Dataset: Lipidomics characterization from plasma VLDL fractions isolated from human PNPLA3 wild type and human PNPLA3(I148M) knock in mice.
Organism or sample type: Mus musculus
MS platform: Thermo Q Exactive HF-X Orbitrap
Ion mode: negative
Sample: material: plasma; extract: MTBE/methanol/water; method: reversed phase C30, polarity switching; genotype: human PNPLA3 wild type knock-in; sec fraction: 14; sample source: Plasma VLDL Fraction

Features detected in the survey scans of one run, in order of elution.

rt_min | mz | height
24.98 | 668.6271 | 1.8e5
25.00 | 224.9049 | 1.8e5
25.00 | 852.9648 | 1.1e5
25.00 | 248.8272 | 9.6e4
25.00 | 482.4665 | 8.9e4
25.00 | 212.9879 | 7.0e4
25.01 | 570.8899 | 1.1e5
25.01 | 864.8466 | 8.5e4
25.01 | 584.8406 | 8.2e4
25.03 | 486.4235 | 9.9e4
25.03 | 544.9674 | 9.9e4
25.03 | 492.8560 | 9.7e4
25.03 | 891.8738 | 8.0e4
25.03 | 309.1718 | 6.5e4
25.04 | 710.6503 | 1.4e5
25.04 | 756.9451 | 1.0e5
25.04 | 780.7522 | 9.4e4
25.04 | 325.0344 | 7.5e4
25.04 | 203.0205 | 6.5e4
25.06 | 724.6898 | 1.2e5
25.06 | 383.3529 | 1.1e5
25.06 | 229.9159 | 9.7e4
25.06 | 333.9384 | 9.7e4
25.06 | 266.9101 | 7.8e4
25.07 | 253.0890 | 1.0e5
25.07 | 229.9375 | 8.5e4
25.07 | 286.1163 | 7.5e4
25.09 | 863.8428 | 1.4e5
25.09 | 585.5353 | 1.0e5
25.09 | 358.0869 | 1.0e5
25.09 | 334.9975 | 8.1e4
25.09 | 444.9732 | 7.7e4
25.09 | 737.5816 | 7.5e4
25.09 | 300.9760 | 7.1e4
25.09 | 489.9302 | 7.0e4
25.09 | 508.8933 | 6.9e4
25.09 | 920.9529 | 6.8e4
25.10 | 442.8946 | 1.1e5
25.10 | 247.0940 | 1.1e5
25.10 | 542.4861 | 1.0e5
25.10 | 249.2135 | 1.0e5
25.10 | 752.7211 | 9.6e4
25.10 | 202.9288 | 8.9e4
25.12 | 399.9598 | 1.1e5
25.12 | 317.0823 | 7.4e4
25.12 | 401.9258 | 7.3e4
25.12 | 201.1130 | 6.0e4
25.13 | 276.1038 | 1.2e5
25.13 | 323.0366 | 1.1e5
25.13 | 454.4355 | 1.0e5
25.13 | 371.1691 | 8.6e4
25.14 | 426.9512 | 1.1e5
25.14 | 265.1476 | 8.2e4
25.16 | 224.9082 | 1.6e5
25.16 | 426.9853 | 1.1e5
25.16 | 919.9057 | 1.1e5
25.16 | 736.5858 | 9.8e4
25.16 | 458.8949 | 9.6e4
25.16 | 255.1095 | 6.1e4
25.17 | 292.0903 | 1.4e5
25.17 | 248.8291 | 1.0e5
25.17 | 221.1544 | 8.7e4
25.17 | 237.0876 | 7.3e4
25.19 | 484.9549 | 1.4e5
25.19 | 249.1498 | 1.0e5
25.19 | 421.9428 | 1.0e5
25.19 | 570.5169 | 8.1e4
25.19 | 534.8663 | 7.6e4
25.20 | 625.5770 | 1.2e5
25.20 | 273.1207 | 1.2e5
25.20 | 556.8706 | 7.0e4
25.22 | 313.0466 | 1.0e5
25.22 | 492.8561 | 9.9e4
25.22 | 719.5876 | 9.3e4
25.22 | 565.5567 | 9.2e4
25.23 | 365.1351 | 7.2e4
25.23 | 247.7944 | 7.2e4
25.25 | 269.1399 | 1.2e5
25.25 | 344.0910 | 1.1e5
25.25 | 713.6216 | 9.6e4
25.25 | 572.8880 | 8.9e4
25.25 | 588.8356 | 8.5e4
25.25 | 485.1621 | 8.1e4
25.26 | 429.1352 | 7.4e4
25.26 | 399.1499 | 7.2e4
25.26 | 852.9650 | 6.6e4
25.28 | 357.1148 | 1.6e5
25.28 | 276.1036 | 9.7e4
25.28 | 315.0820 | 9.5e4
25.28 | 231.0487 | 8.8e4
25.28 | 400.1084 | 7.1e4
25.29 | 414.1249 | 1.2e5
25.29 | 314.1090 | 1.2e5
25.29 | 327.0926 | 9.0e4
25.29 | 584.9062 | 6.9e4
25.31 | 381.1510 | 1.3e5
25.31 | 229.1308 | 1.1e5
25.31 | 257.1256 | 1.1e5
25.31 | 334.9976 | 7.8e4
25.32 | 253.0889 | 1.9e5
25.32 | 356.1194 | 1.8e5
25.32 | 278.1109 | 1.5e5
25.32 | 219.1096 | 1.2e5
25.32 | 275.1369 | 1.1e5
25.32 | 521.9145 | 7.0e4
25.32 | 399.1629 | 6.4e4
25.32 | 205.0519 | 4.8e4
25.33 | 390.8709 | 1.9e5
25.33 | 258.1211 | 1.6e5
25.33 | 229.9159 | 1.5e5
25.33 | 311.0977 | 1.5e5
25.33 | 304.1267 | 1.4e5
25.33 | 344.1192 | 1.3e5
25.33 | 792.8606 | 1.3e5
25.33 | 200.9191 | 1.2e5
25.33 | 361.1484 | 9.6e4
25.33 | 399.9602 | 9.3e4
25.33 | 235.9192 | 8.9e4
25.33 | 425.1410 | 8.5e4
25.33 | 245.1255 | 6.9e4
25.33 | 213.0491 | 5.2e4
25.35 | 347.1689 | 2.0e5
25.35 | 315.1424 | 1.7e5
25.35 | 287.1478 | 1.4e5
25.35 | 413.1412 | 1.3e5
25.35 | 276.1314 | 1.3e5
25.35 | 300.1314 | 1.2e5
25.35 | 345.1534 | 1.2e5
25.35 | 441.1358 | 1.2e5
25.35 | 467.9482 | 1.1e5
25.35 | 402.8850 | 1.1e5
25.35 | 604.8731 | 1.1e5
25.35 | 334.8978 | 1.1e5
25.35 | 441.1720 | 9.9e4
25.35 | 325.1635 | 9.9e4
25.35 | 208.0725 | 9.2e4
25.35 | 373.1846 | 9.2e4
25.35 | 430.9914 | 9.1e4
25.35 | 317.1581 | 9.0e4
25.35 | 356.1690 | 8.9e4
25.35 | 327.1791 | 8.6e4
25.35 | 401.1417 | 7.6e4
25.35 | 227.1150 | 7.4e4
25.35 | 262.1172 | 7.3e4
25.35 | 557.9167 | 6.0e4
25.35 | 368.1693 | 5.7e4
25.35 | 301.5248 | 4.7e4
25.36 | 371.1686 | 1.9e5
25.36 | 272.1369 | 1.8e5
25.36 | 385.1847 | 1.8e5
25.36 | 457.2172 | 1.8e5
25.36 | 341.1583 | 1.7e5
25.36 | 333.1533 | 1.7e5
25.36 | 327.1428 | 1.6e5
25.36 | 514.8934 | 1.6e5
25.36 | 379.1507 | 1.5e5
25.36 | 363.8763 | 1.5e5
25.36 | 443.2015 | 1.5e5
25.36 | 400.9095 | 1.5e5
25.36 | 536.8848 | 1.5e5
25.36 | 369.1532 | 1.4e5
25.36 | 429.1723 | 1.3e5
25.36 | 363.0040 | 1.3e5
25.36 | 386.1799 | 1.2e5
25.36 | 301.1634 | 1.1e5
25.36 | 439.2065 | 1.1e5
25.36 | 255.1101 | 1.1e5
25.36 | 650.8680 | 1.1e5
25.36 | 401.1794 | 1.1e5
25.36 | 416.1906 | 1.1e5
25.36 | 301.1525 | 9.7e4
25.36 | 411.2115 | 9.6e4
25.36 | 373.1478 | 9.5e4
25.36 | 634.8914 | 9.3e4
25.36 | 435.8943 | 9.1e4
25.36 | 250.9644 | 9.1e4
25.36 | 285.9673 | 9.0e4
25.36 | 453.1716 | 8.4e4
25.36 | 257.9188 | 8.4e4
25.36 | 227.9003 | 8.3e4
25.36 | 400.1954 | 8.2e4
25.36 | 349.1400 | 8.0e4
25.36 | 469.1667 | 7.8e4
25.36 | 355.1375 | 7.4e4
25.36 | 525.2046 | 6.8e4
25.36 | 472.9162 | 5.9e4
25.38 | 439.8889 | 1.9e5
25.38 | 411.1615 | 1.7e5
25.38 | 295.0161 | 1.7e5
25.38 | 355.1739 | 1.6e5
25.38 | 475.8094 | 1.6e5
25.38 | 328.9042 | 1.5e5
25.38 | 318.1421 | 1.5e5
25.38 | 273.0848 | 1.4e5
25.38 | 507.8762 | 1.4e5
25.38 | 427.2064 | 1.3e5
25.38 | 498.9164 | 1.3e5
25.38 | 224.9042 | 1.2e5
25.38 | 266.9105 | 1.1e5
25.38 | 383.1685 | 1.1e5
